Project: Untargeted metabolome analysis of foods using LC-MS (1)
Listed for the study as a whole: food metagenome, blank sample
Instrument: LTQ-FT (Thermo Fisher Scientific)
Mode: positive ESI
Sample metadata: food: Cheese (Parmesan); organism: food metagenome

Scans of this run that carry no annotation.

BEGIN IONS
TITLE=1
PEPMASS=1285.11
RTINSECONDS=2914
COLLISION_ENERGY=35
1267.217 42
1264.872 15
1263.004 21
1261.203 84
1259.287 57
1257.708 100
1256.722 65
1255.799 38
1254.560 26
1251.192 17
1244.969 25
1243.973 21
1238.730 14
1237.963 15
1237.244 50
1232.826 34
1231.074 14
1223.440 21
1210.132 34
1202.884 31
1201.943 21
1200.786 16
1200.123 32
1195.900 15
1153.719 28
1152.565 27
1151.675 46
1144.526 16
1142.930 14
1095.881 28
1094.918 15
1070.228 23
1069.268 17
978.982 23
829.577 19
714.514 16
END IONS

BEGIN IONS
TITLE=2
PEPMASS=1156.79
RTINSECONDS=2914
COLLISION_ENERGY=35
1139.860 20
1138.790 71
1137.920 46
1135.879 50
1132.777 76
1128.613 25
1124.682 92
1121.771 18
1119.863 51
1114.599 22
1111.634 37
1105.440 100
1099.170 35
1072.557 31
1066.873 54
1065.864 22
1054.897 34
1052.580 25
998.047 20
959.543 25
910.987 26
904.717 17
881.008 18
861.922 25
847.921 28
793.062 22
788.820 21
786.565 20
745.867 20
743.310 27
715.483 32
714.482 19
601.797 17
587.641 20
548.095 28
496.317 25
END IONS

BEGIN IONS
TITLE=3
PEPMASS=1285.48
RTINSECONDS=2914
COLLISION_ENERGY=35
1269.620 22
1267.250 32
1265.753 15
1264.768 60
1261.616 65
1260.209 19
1259.093 100
1257.826 56
1252.985 32
1239.097 16
1233.189 17
1228.894 8
1226.416 17
1218.676 24
1205.411 7
1204.266 11
1202.818 17
1200.117 8
1195.827 12
1190.707 22
1179.956 15
1175.447 11
1169.372 8
1158.253 30
1151.890 8
1131.757 9
1095.584 21
1077.739 7
1075.198 19
1035.984 7
1034.669 9
922.335 8
900.985 18
744.446 9
742.208 7
683.236 10
END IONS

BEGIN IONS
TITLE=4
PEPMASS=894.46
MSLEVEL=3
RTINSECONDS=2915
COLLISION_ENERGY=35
830.704 85
413.637 100
END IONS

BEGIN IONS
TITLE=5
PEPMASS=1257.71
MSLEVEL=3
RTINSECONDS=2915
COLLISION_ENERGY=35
918.847 100
END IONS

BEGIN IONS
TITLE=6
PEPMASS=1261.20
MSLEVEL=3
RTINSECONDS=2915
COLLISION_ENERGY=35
518.595 100
END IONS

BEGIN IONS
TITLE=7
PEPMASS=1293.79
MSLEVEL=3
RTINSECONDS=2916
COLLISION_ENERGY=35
1260.676 100
1221.575 12
END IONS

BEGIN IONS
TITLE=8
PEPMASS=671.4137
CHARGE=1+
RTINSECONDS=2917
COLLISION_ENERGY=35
653.428 2
473.328 100
END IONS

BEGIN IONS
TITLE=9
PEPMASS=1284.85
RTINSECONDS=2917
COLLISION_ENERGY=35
1266.907 49
1231.504 14
1229.120 30
1219.709 21
1179.620 35
1153.811 49
1152.941 20
1072.246 56
981.075 32
958.748 16
946.802 61
933.920 89
907.709 29
899.723 30
890.444 21
878.950 89
843.533 18
757.410 76
743.236 73
738.443 100
714.593 16
673.616 83
634.220 71
604.489 30
597.373 25
543.885 13
487.395 52
443.288 30
416.093 22
END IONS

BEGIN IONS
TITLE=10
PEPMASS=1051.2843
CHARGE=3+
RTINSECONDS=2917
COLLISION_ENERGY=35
1999.679 19
1998.517 13
1996.713 5
1995.772 100
1994.388 6
1993.022 16
1992.172 11
1990.778 7
1989.587 11
1988.801 10
1987.317 13
1986.214 8
1984.523 5
1982.505 15
1981.353 6
1976.278 17
1973.937 8
1972.329 27
1969.587 19
1968.130 31
1966.123 5
1964.052 3
1962.559 6
1958.560 14
1952.155 17
1947.108 4
1934.236 7
1932.584 3
1927.987 12
1921.608 6
1919.607 5
1918.045 11
1913.874 24
1904.551 3
1902.563 13
1899.481 5
END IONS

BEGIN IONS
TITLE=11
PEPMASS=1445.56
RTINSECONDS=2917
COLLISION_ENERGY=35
1428.222 25
1427.548 50
1425.770 36
1420.779 32
1417.067 35
1416.139 56
1414.904 28
1408.083 26
1407.159 58
1406.323 100
1397.997 27
1390.130 33
1388.884 23
1362.462 38
1332.800 20
1331.834 20
1316.187 37
1308.649 82
1289.787 37
1288.680 74
1283.995 21
1258.152 34
1256.315 20
1239.711 42
1238.719 53
1236.438 45
1225.896 21
1206.204 30
1201.374 24
1187.401 20
1168.555 29
1123.871 25
1108.668 30
1107.428 22
1023.953 24
900.844 20
END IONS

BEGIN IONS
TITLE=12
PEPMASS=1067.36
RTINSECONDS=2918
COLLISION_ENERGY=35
1050.779 39
1048.844 52
1047.830 62
1037.512 5
1032.979 44
980.781 100
952.386 8
951.783 7
935.517 7
918.183 21
917.240 7
907.447 19
864.053 39
836.671 15
821.906 10
818.574 9
806.958 12
789.854 6
743.611 7
742.599 9
739.921 7
733.588 23
719.554 7
644.390 11
641.465 6
627.672 7
583.308 29
550.484 9
507.951 8
449.879 15
END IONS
